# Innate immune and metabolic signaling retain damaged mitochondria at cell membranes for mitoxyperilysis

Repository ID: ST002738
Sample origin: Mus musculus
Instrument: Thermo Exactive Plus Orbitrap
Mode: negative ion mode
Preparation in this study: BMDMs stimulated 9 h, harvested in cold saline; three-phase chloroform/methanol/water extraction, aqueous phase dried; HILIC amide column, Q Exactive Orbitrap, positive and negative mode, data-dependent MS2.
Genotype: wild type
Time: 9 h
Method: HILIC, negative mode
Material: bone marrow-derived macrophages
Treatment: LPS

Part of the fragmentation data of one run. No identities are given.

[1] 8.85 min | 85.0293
<m_z>85.029</m_z>
<rel_int>100</rel_int>

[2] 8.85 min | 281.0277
<m_z>129.019 85.029</m_z>
<rel_int>100 70</rel_int>

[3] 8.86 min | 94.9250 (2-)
<m_z>94.925 79.957</m_z>
<rel_int>100 27</rel_int>

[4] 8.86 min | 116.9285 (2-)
<m_z>116.929 73.029 99.926 59.013 87.045 71.050 99.009</m_z>
<rel_int>100 16 11 6 2 1 1</rel_int>

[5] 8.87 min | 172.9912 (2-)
<m_z>172.992 79.957 59.013 109.030 111.081 136.863 93.034</m_z>
<rel_int>100 4 2 2 1 1 1</rel_int>

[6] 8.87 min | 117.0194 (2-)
<m_z>73.029 99.926 59.013 117.019 87.045 99.009 71.050</m_z>
<rel_int>100 71 39 21 16 5 4</rel_int>

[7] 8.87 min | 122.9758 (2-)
<m_z>122.976 79.957 94.981 64.970</m_z>
<rel_int>100 56 51 3</rel_int>

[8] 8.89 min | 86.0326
<m_z>86.033</m_z>
<rel_int>100</rel_int>

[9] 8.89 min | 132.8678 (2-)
<m_z>132.868 132.900</m_z>
<rel_int>100 1</rel_int>

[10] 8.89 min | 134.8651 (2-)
<m_z>134.866 134.895</m_z>
<rel_int>100 20</rel_int>

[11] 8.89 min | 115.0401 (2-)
<m_z>115.040 71.013 71.050 69.034 97.030 113.024 97.931</m_z>
<rel_int>100 61 47 16 6 4 3</rel_int>

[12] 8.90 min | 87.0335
<m_z>87.034 87.036 58.995</m_z>
<rel_int>100 13 1</rel_int>

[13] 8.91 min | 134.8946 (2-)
<m_z>134.865 134.895</m_z>
<rel_int>100 30</rel_int>

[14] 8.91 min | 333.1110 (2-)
<m_z>74.007 128.035 192.049 241.066 193.441 289.087 221.669 182.653 281.272 255.115 101.910 276.058 233.931 93.581 123.112 82.051 78.246 67.410</m_z>
<rel_int>100 53 30 16 9 9 8 8 7 7 7 7 7 7 7 7 6 6</rel_int>

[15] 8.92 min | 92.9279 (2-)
<m_z>92.928 77.851 110.384 111.560 69.876 78.664 64.682 66.698 70.243 58.185</m_z>
<rel_int>100 1 1 1 1 1 1 1 1 1</rel_int>

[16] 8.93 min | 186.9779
<m_z>129.019 85.029</m_z>
<rel_int>100 77</rel_int>

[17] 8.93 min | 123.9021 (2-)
<m_z>123.902 124.007</m_z>
<rel_int>100 1</rel_int>

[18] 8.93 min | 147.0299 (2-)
<m_z>85.029 147.030 129.019 73.029 117.019 103.040 99.009 61.988</m_z>
<rel_int>100 77 59 47 35 24 10 4</rel_int>

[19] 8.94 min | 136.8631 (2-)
<m_z>136.863 79.957 93.035 73.029 64.970 99.926 93.046</m_z>
<rel_int>100 6 3 1 1 1 1</rel_int>

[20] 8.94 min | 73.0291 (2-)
<m_z>73.029 55.018</m_z>
<rel_int>100 14</rel_int>

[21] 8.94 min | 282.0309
<m_z>129.019 130.023 85.029 86.033</m_z>
<rel_int>100 94 87 53</rel_int>

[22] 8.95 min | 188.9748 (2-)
<m_z>129.019 85.029</m_z>
<rel_int>100 70</rel_int>

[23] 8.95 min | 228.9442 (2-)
<m_z>116.929 166.944 140.965 184.955 100.934 138.949 99.926 110.954 84.939 122.954 228.945 182.939 210.934</m_z>
<rel_int>100 43 27 25 20 15 13 11 7 6 5 5 4</rel_int>

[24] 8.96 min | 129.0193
<m_z>85.029 129.020</m_z>
<rel_int>100 9</rel_int>

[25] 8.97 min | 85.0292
<m_z>85.029</m_z>
<rel_int>100</rel_int>

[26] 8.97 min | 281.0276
<m_z>129.019 85.029</m_z>
<rel_int>100 70</rel_int>

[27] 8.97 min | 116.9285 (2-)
<m_z>116.929 73.029 99.926 59.013 87.045 99.009 71.050</m_z>
<rel_int>100 15 11 3 1 1 1</rel_int>

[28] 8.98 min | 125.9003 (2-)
<m_z>125.900 125.929 126.028</m_z>
<rel_int>100 3 1</rel_int>

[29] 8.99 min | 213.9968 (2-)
<m_z>129.020 85.029 61.988</m_z>
<rel_int>100 89 20</rel_int>

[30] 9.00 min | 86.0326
<m_z>86.033</m_z>
<rel_int>100</rel_int>

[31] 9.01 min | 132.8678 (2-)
<m_z>132.868 87.045 89.049</m_z>
<rel_int>100 1 1</rel_int>

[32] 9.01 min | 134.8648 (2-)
<m_z>134.866 134.895</m_z>
<rel_int>100 40</rel_int>

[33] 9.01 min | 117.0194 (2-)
<m_z>73.029 99.926 59.013 117.019 87.045 99.009 71.050</m_z>
<rel_int>100 79 18 18 5 5 4</rel_int>

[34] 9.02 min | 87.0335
<m_z>87.034 87.036 58.996 83.066 50.906</m_z>
<rel_int>100 17 2 1 1</rel_int>

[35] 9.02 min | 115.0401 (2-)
<m_z>71.013 115.040 71.050 69.034 97.030 97.931</m_z>
<rel_int>100 94 50 17 6 6</rel_int>

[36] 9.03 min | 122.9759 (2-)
<m_z>122.976 79.957 94.981</m_z>
<rel_int>100 59 52</rel_int>

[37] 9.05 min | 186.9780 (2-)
<m_z>129.020 85.029</m_z>
<rel_int>100 79</rel_int>

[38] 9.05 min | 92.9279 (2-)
<m_z>92.928 93.035</m_z>
<rel_int>100 1</rel_int>

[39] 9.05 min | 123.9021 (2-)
<m_z>123.902 79.957</m_z>
<rel_int>100 1</rel_int>

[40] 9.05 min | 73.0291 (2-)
<m_z>73.029 55.018</m_z>
<rel_int>100 12</rel_int>

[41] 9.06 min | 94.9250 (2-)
<m_z>94.925 79.957</m_z>
<rel_int>100 17</rel_int>

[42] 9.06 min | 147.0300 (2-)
<m_z>85.029 147.030 129.019 73.029 117.019 103.040 99.009 61.988</m_z>
<rel_int>100 78 56 44 36 20 13 7</rel_int>

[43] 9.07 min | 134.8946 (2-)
<m_z>134.866 134.895</m_z>
<rel_int>100 27</rel_int>

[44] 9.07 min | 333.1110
<m_z>74.007 128.036 289.087 221.086 288.093 320.353 250.116 94.925 246.904 72.095 192.050 201.847 58.084</m_z>
<rel_int>100 29 20 19 16 16 16 16 15 15 14 14 13</rel_int>

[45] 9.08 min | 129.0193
<m_z>85.029 129.020</m_z>
<rel_int>100 10</rel_int>

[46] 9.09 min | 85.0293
<m_z>85.029</m_z>
<rel_int>100</rel_int>

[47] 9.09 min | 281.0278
<m_z>129.019 85.029</m_z>
<rel_int>100 71</rel_int>

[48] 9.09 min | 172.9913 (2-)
<m_z>172.992 79.957 109.030 93.035 111.081 59.013 136.863</m_z>
<rel_int>100 4 2 1 1 1 1</rel_int>

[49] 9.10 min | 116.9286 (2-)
<m_z>116.929 73.029 99.926 59.013 99.009 71.050 87.045</m_z>
<rel_int>100 20 11 5 1 1 1</rel_int>

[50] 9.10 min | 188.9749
<m_z>129.019 85.029</m_z>
<rel_int>100 77</rel_int>

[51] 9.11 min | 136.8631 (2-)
<m_z>136.863 79.957 93.035 78.919 93.046 64.970</m_z>
<rel_int>100 3 2 1 1 1</rel_int>

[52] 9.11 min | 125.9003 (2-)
<m_z>125.900 125.929</m_z>
<rel_int>100 3</rel_int>

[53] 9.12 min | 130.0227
<m_z>86.033 85.029 130.023</m_z>
<rel_int>100 26 13</rel_int>

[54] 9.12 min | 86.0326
<m_z>86.033</m_z>
<rel_int>100</rel_int>

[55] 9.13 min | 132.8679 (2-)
<m_z>132.868 132.900</m_z>
<rel_int>100 1</rel_int>

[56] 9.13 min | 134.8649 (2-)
<m_z>134.866 134.895</m_z>
<rel_int>100 23</rel_int>

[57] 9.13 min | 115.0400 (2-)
<m_z>115.040 71.013 71.050 69.034 97.931 97.029 113.025</m_z>
<rel_int>100 81 33 19 5 4 3</rel_int>

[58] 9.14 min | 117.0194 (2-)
<m_z>73.029 99.926 59.013 117.019 99.009</m_z>
<rel_int>100 64 24 16 4</rel_int>

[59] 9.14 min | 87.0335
<m_z>87.034 87.036 58.996</m_z>
<rel_int>100 18 2</rel_int>

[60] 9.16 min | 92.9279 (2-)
<m_z>92.928</m_z>
<rel_int>100</rel_int>

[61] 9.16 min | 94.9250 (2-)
<m_z>94.925 79.957</m_z>
<rel_int>100 14</rel_int>

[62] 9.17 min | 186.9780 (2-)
<m_z>129.019 85.029</m_z>
<rel_int>100 81</rel_int>

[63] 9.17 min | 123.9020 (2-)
<m_z>123.902 79.957</m_z>
<rel_int>100 1</rel_int>

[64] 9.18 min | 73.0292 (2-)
<m_z>73.029 55.018</m_z>
<rel_int>100 16</rel_int>

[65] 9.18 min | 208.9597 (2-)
<m_z>151.001 92.928 141.980 85.029 182.981 142.988</m_z>
<rel_int>100 24 23 9 8 4</rel_int>

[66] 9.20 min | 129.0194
<m_z>85.029 129.020</m_z>
<rel_int>100 10</rel_int>

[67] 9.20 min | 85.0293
<m_z>85.029 56.889</m_z>
<rel_int>100 1</rel_int>

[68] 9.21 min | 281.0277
<m_z>129.019 85.029</m_z>
<rel_int>100 71</rel_int>

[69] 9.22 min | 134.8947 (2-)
<m_z>134.866 134.895</m_z>
<rel_int>100 21</rel_int>

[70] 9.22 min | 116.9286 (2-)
<m_z>116.929 73.029 99.926 59.013 99.009</m_z>
<rel_int>100 19 12 4 1</rel_int>

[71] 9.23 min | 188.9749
<m_z>129.019 85.029 131.035</m_z>
<rel_int>100 78 4</rel_int>

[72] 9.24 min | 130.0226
<m_z>86.033 85.029 130.023</m_z>
<rel_int>100 21 12</rel_int>

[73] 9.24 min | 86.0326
<m_z>86.033 52.957</m_z>
<rel_int>100 1</rel_int>

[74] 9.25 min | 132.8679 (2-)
<m_z>132.868 132.900</m_z>
<rel_int>100 1</rel_int>
